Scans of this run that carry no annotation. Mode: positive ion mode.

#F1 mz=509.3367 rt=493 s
448.2855=93 / 465.4399=4 / 466.3102=100 / 491.3368=14

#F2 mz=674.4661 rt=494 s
379.3828=6 / 489.3368=4 / 527.3354=16 / 531.3044=11 / 542.0431=4 / 544.2315=21 / 545.3108=100 / 583.4796=28 / 589.4236=8 / 599.5453=9 / 600.4980=30 / 601.2973=70 / 602.4420=5 / 613.4543=11 / 614.4588=5 / 616.5180=8 / 639.5478=35 / 655.7755=4 / 656.8606=38 / 657.6157=30

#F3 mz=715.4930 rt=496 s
235.0280=38 / 323.1525=18 / 381.9478=17 / 397.3068=38 / 417.2650=18 / 437.2012=38 / 459.3040=67 / 503.2755=56 / 527.3951=96 / 535.1451=44 / 541.2946=27 / 543.4073=39 / 552.1849=56 / 560.5402=19 / 570.4629=33 / 595.6110=32 / 612.3030=31 / 615.4529=64 / 633.0693=96 / 652.2047=20 / 655.5399=41 / 657.2668=72 / 658.3404=40 / 679.6126=29 / 680.8397=45 / 683.2416=34 / 697.3839=100 / 698.3645=38

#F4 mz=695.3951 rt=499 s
230.0495=10 / 293.2892=10 / 363.4168=17 / 403.1530=24 / 438.2523=9 / 457.3774=8 / 503.4817=13 / 505.5083=26 / 506.6157=24 / 531.5623=19 / 536.7523=7 / 550.4477=12 / 552.4980=21 / 579.5084=32 / 592.4266=15 / 605.4514=8 / 610.5367=17 / 612.7916=21 / 613.4908=35 / 615.4010=16 / 621.5015=15 / 637.6017=10 / 639.4949=100 / 659.5875=7 / 665.6545=29 / 676.7074=17 / 677.5714=11 / 691.1561=9

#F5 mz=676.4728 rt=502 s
184.0099=100 / 338.1424=5 / 377.1497=4 / 399.3647=11 / 401.3486=6 / 531.3039=9 / 535.5684=8 / 547.3209=16 / 573.3552=6 / 574.5997=4 / 591.1970=9 / 593.9878=4 / 602.4738=10 / 603.4734=6 / 615.1116=5 / 616.4185=10 / 617.8447=9 / 619.3044=4 / 627.9145=6 / 634.2531=5 / 641.0928=5 / 658.5272=12 / 659.8024=4 / 661.3994=9

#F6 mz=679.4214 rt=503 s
323.2226=5 / 335.2799=4 / 401.2419=15 / 402.0963=5 / 597.2130=6 / 661.4028=60 / 662.5289=100

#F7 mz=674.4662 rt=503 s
352.2274=10 / 383.8308=11 / 437.4909=12 / 461.3370=23 / 489.2565=14 / 527.3813=20 / 531.2448=35 / 532.5754=13 / 544.2512=40 / 545.3538=99 / 558.4453=15 / 583.5660=32 / 589.1907=55 / 592.3861=32 / 593.1656=10 / 600.2012=18 / 601.2664=100 / 603.9733=16 / 606.5149=18 / 611.5145=10 / 614.3687=22 / 615.3468=31 / 631.2535=29 / 639.5259=23 / 655.8784=45 / 656.6409=96 / 657.4678=62 / 669.5894=35

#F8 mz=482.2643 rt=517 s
104.1075=18 / 167.9804=43 / 421.2108=100 / 439.2208=7 / 482.2625=72

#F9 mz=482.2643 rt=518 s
104.0913=4 / 167.9471=12 / 421.2267=100 / 465.3507=13

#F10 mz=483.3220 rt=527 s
104.0516=17 / 151.1848=10 / 153.1085=9 / 171.1669=34 / 181.1124=8 / 227.2218=52 / 235.2024=7 / 241.1813=11 / 255.2575=12 / 283.2186=10 / 290.7542=9 / 295.2636=9 / 307.2427=7 / 310.2917=9 / 337.1561=9 / 347.3898=19 / 367.0199=7 / 401.2961=30 / 418.4072=8 / 422.1784=11 / 423.3839=15 / 425.2895=20 / 439.0109=8 / 446.1038=10 / 464.7542=11 / 465.4671=100 / 466.4803=78 / 467.3726=8

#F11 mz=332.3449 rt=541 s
106.1338=12 / 122.0992=4 / 173.0234=4 / 240.2589=14 / 290.1439=8 / 313.3675=100 / 314.2732=16

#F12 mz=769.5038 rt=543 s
235.2576=14 / 311.2378=13 / 380.3383=30 / 425.3552=23 / 440.4064=13 / 444.4824=14 / 489.9672=12 / 491.3708=20 / 524.8361=22 / 585.3240=32 / 602.6422=25 / 607.6093=25 / 684.2123=62 / 687.0407=33 / 687.7617=35 / 702.2606=21 / 708.6320=15 / 709.5053=74 / 711.5441=34 / 725.4223=41 / 726.4294=13 / 727.2852=15 / 734.4931=100 / 739.7262=24 / 742.7985=29 / 747.2447=24 / 751.4553=71 / 752.5914=31

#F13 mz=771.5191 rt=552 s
363.0997=6 / 364.1937=8 / 367.1861=4 / 515.7472=5 / 529.0840=85 / 530.1958=100 / 584.6168=5 / 585.3852=9 / 586.3351=18 / 642.2962=14 / 658.5013=7 / 684.7129=4 / 686.4199=9 / 687.1878=6 / 688.6351=8 / 689.2655=15 / 690.2892=5 / 711.3978=18 / 713.2903=26 / 713.9022=4 / 744.4596=4 / 753.4937=12 / 759.1468=5

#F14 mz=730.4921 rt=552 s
343.2678=6 / 379.3275=8 / 471.3665=5 / 489.2852=9 / 503.3864=5 / 527.3275=10 / 544.1838=8 / 545.2236=41 / 583.4544=31 / 600.5549=38 / 601.3443=78 / 639.4847=8 / 655.8641=5 / 656.7908=8 / 657.5444=5 / 669.6269=4 / 695.5920=7 / 712.6002=10 / 713.5864=100

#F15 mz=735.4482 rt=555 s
219.2631=4 / 301.1202=20 / 427.2659=14 / 435.3783=7 / 457.3638=100 / 458.2510=11 / 631.6053=6 / 639.5480=17 / 653.0994=5 / 661.5063=56 / 662.6035=4 / 675.4198=5 / 717.6448=5

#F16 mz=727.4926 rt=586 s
318.9958=4 / 363.4161=28 / 364.3732=100 / 428.3253=4 / 449.2735=6 / 519.0016=4 / 569.4240=5 / 597.4713=5 / 629.6407=4 / 633.5580=7 / 645.0972=9 / 651.5724=4 / 667.1588=7 / 669.5552=7 / 698.2514=4 / 709.6903=12

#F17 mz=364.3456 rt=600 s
254.3084=21 / 271.3087=21 / 272.3080=100 / 290.3233=66 / 345.3708=15 / 346.3531=54

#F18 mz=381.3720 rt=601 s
101.1313=89 / 116.8476=89 / 128.9542=92 / 166.9546=86 / 184.8871=97 / 224.9998=100 / 233.2076=90 / 272.0875=89

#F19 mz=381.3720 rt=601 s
321.3045=4 / 323.0879=6 / 345.3636=8 / 363.4175=29 / 364.4280=100

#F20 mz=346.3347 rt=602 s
81.0671=5 / 95.0966=5 / 121.0576=8 / 135.0654=9 / 136.0844=4 / 149.1094=6 / 252.2684=4 / 253.2918=12 / 254.2841=34 / 271.3080=27 / 272.2959=100 / 290.3070=14 / 328.3185=10

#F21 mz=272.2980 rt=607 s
135.1310=10 / 149.1962=6 / 254.3040=100

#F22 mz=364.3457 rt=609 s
271.3416=31 / 272.3217=100 / 289.1378=6 / 290.2703=70 / 344.3965=4 / 345.3816=18 / 346.3404=66

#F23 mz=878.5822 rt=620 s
471.4492=5 / 527.3536=33 / 544.2769=4 / 551.5155=5 / 577.5622=9 / 579.5632=22 / 581.3857=9 / 583.4055=6 / 605.6960=9 / 637.3171=20 / 675.4761=22 / 692.4371=21 / 693.3583=61 / 731.4273=63 / 748.3240=21 / 749.4202=100 / 787.6138=24 / 796.3827=5 / 805.5747=10 / 843.6346=5 / 860.6115=5

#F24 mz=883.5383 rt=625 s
387.2628=4 / 443.3114=9 / 527.3610=6 / 575.3464=15 / 583.5250=7 / 605.3688=100 / 606.5140=14 / 627.6876=4 / 631.5065=4 / 661.4788=67 / 865.4540=5

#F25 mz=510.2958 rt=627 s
104.1075=12 / 167.9806=47 / 449.2427=100 / 467.2579=5 / 510.2951=87

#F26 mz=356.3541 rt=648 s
106.1384=9 / 274.9086=5 / 312.2338=7 / 338.3278=100 / 339.3069=13 / 356.3517=55

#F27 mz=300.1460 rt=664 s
124.1216=1 / 182.9167=1 / 221.9932=1 / 268.2648=3 / 269.2683=2 / 282.2793=1 / 300.1462=100

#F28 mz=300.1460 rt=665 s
165.0798=12 / 170.1663=5 / 227.2642=10 / 240.2163=13 / 255.2609=6 / 256.0177=4 / 257.2613=4 / 264.2838=10 / 268.2867=100 / 269.3065=18 / 283.2323=41

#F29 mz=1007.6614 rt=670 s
205.0232=11 / 259.1259=12 / 641.5660=21 / 689.5682=9 / 701.5111=35 / 723.4771=41 / 729.3723=13 / 747.7700=7 / 752.3119=14 / 764.7379=9 / 772.0417=14 / 837.3831=17 / 867.6128=14 / 887.6331=12 / 889.4904=7 / 891.5649=12 / 897.4791=15 / 908.1243=29 / 911.4583=9 / 922.6044=8 / 923.4141=7 / 924.2906=45 / 925.7361=100 / 947.7321=37 / 949.3821=65 / 963.8331=36 / 984.9205=22 / 989.7288=29

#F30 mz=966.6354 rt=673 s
283.2813=46 / 296.2881=28 / 309.3311=52 / 542.4167=29 / 569.4519=22 / 584.6987=11 / 609.3613=9 / 633.2531=29 / 660.2653=22 / 698.1323=18 / 725.5053=15 / 799.3382=10 / 824.6147=26 / 826.9521=19 / 837.6163=30 / 846.7469=6 / 881.8721=46 / 884.5744=71 / 893.5176=100 / 894.6774=36 / 895.3483=25 / 896.7647=17 / 908.8273=17 / 909.5374=47 / 930.1838=8 / 931.7074=45 / 948.9959=33 / 949.8435=24

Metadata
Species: Homo sapiens
Instrument: LTQ Orbitrap Velos
Study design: Lipidomics of human HEK293T cells to see how SARS-CoV-2 changes host lipids. Cells were either infected with SARS-CoV-2 or mock-infected, or transfected with individual viral proteins or an empty vector control.
This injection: treatment: viral protein NSP6 plasmid; time: 48 h; material: cells; strain: HEK293T
Study: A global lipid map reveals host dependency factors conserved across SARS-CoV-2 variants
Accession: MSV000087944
